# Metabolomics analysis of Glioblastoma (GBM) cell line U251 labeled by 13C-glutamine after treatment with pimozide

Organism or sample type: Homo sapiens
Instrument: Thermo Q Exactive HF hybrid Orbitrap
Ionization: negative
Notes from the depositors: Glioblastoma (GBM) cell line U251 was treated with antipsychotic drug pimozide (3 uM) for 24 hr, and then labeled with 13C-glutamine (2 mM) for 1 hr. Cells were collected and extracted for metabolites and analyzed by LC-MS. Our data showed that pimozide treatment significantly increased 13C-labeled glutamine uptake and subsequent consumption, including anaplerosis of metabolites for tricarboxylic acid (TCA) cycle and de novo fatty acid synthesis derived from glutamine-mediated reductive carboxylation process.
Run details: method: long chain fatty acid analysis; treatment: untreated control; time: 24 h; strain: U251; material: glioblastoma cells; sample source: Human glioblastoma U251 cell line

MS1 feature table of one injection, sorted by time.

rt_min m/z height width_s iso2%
11.48 585.304 1.4e5 5 -
11.48 742.451 1.0e5 2 -
11.48 236.971 7.9e4 20 -
11.48 728.438 1.6e5 2 -
11.48 418.355 1.4e5 3 -
11.48 432.370 9.2e4 3 -
11.49 679.310 3.9e5 5 -
11.49 452.331 2.6e5 3 -
11.49 595.291 1.5e5 6 -
11.49 405.322 1.0e5 3 -
11.49 640.363 9.1e4 2 -
11.49 708.448 7.9e4 3 -
11.50 255.197 3.6e5 4 -
11.51 504.309 2.5e5 3 -
11.51 570.284 1.0e5 5 -
11.51 264.160 9.7e4 3 -
11.51 517.258 9.4e4 8 -
11.51 634.373 2.1e5 3 -
11.52 624.299 1.6e5 3 -
11.52 549.367 1.5e5 3 -
11.52 492.345 1.6e5 3 -
11.53 628.239 2.4e5 3 16
11.53 610.314 2.1e5 3 -
11.53 650.406 4.4e5 3 -
11.53 620.358 1.1e5 5 -
11.54 596.299 2.7e5 3 -
11.55 594.378 1.4e5 3 -
11.55 636.390 2.8e5 3 -
11.56 354.265 1.3e5 4 -
11.56 529.276 2.3e5 4 -
11.56 371.281 1.4e5 6 -
11.56 402.268 9.5e4 3 -
11.56 386.237 8.5e4 5 -
11.56 410.237 2.6e5 3 -
11.57 540.367 1.6e5 3 -
11.57 606.379 1.1e5 3 -
11.57 592.366 1.5e5 2 -
11.57 386.140 1.3e5 3 -
11.57 402.135 8.0e4 3 -
11.58 645.306 2.9e5 3 -
11.58 546.283 1.4e5 5 -
11.58 434.237 5.6e5 3 -
11.58 572.300 2.6e5 5 -
11.58 257.176 1.8e5 4 -
11.58 664.424 1.5e5 2 -
11.58 698.367 1.3e5 3 -
11.58 613.362 1.1e5 2 -
11.58 688.295 1.1e5 3 -
11.59 237.186 1.1e5 4 -
11.59 355.286 8.6e4 5 -
11.59 383.292 8.5e4 3 -
11.60 349.124 2.4e5 3 -
11.60 712.427 9.6e4 2 -
11.60 530.281 8.9e4 5 -
11.61 542.289 3.0e5 4 -
11.61 531.273 2.6e5 4 -
11.61 505.109 1.1e5 3 -
11.62 619.291 1.1e5 6 -
11.63 375.164 5.3e5 11 -
11.63 389.190 2.6e5 2 -
11.63 504.310 2.4e5 3 -
11.63 566.291 2.1e5 3 -
11.63 293.211 1.3e5 6 -
11.63 690.297 8.7e4 4 -
11.63 772.508 1.1e5 4 -
11.64 721.232 3.4e5 5 -
11.64 703.310 2.7e5 4 -
11.64 227.144 1.9e5 4 -
11.64 211.171 1.2e5 3 -
11.64 275.148 8.6e4 3 -
11.64 689.294 2.4e5 5 -
11.64 624.315 2.3e5 4 -
11.64 376.167 1.2e5 7 -
11.64 680.417 1.0e5 7 -
11.65 274.145 4.4e5 3 -
11.65 355.249 9.8e4 13 -
11.65 366.265 1.6e5 3 -
11.65 387.164 8.7e4 3 -
11.65 475.236 1.0e5 3 -
11.65 311.222 9.9e4 4 -
11.65 533.165 2.3e5 9 -
11.65 662.406 1.6e5 3 -
11.65 533.288 9.5e4 4 -
11.66 451.302 8.6e4 3 -
11.66 664.423 8.4e4 2 -
11.66 420.123 1.5e5 3 35
11.66 513.182 2.6e5 10 -
11.67 450.299 3.4e5 3 -
11.67 393.171 2.3e5 3 -
11.67 256.588 1.3e5 8 -
11.67 651.377 8.1e4 1 -
11.67 261.087 1.3e5 5 -
11.67 328.183 1.1e5 3 -
11.67 305.176 2.5e5 8 -
11.67 652.384 1.9e5 9 -
11.68 386.292 5.2e5 3 -
11.68 516.310 2.9e5 3 -
11.68 425.110 2.7e5 3 -
11.68 666.399 2.2e5 12 -
11.68 407.188 1.6e5 3 -
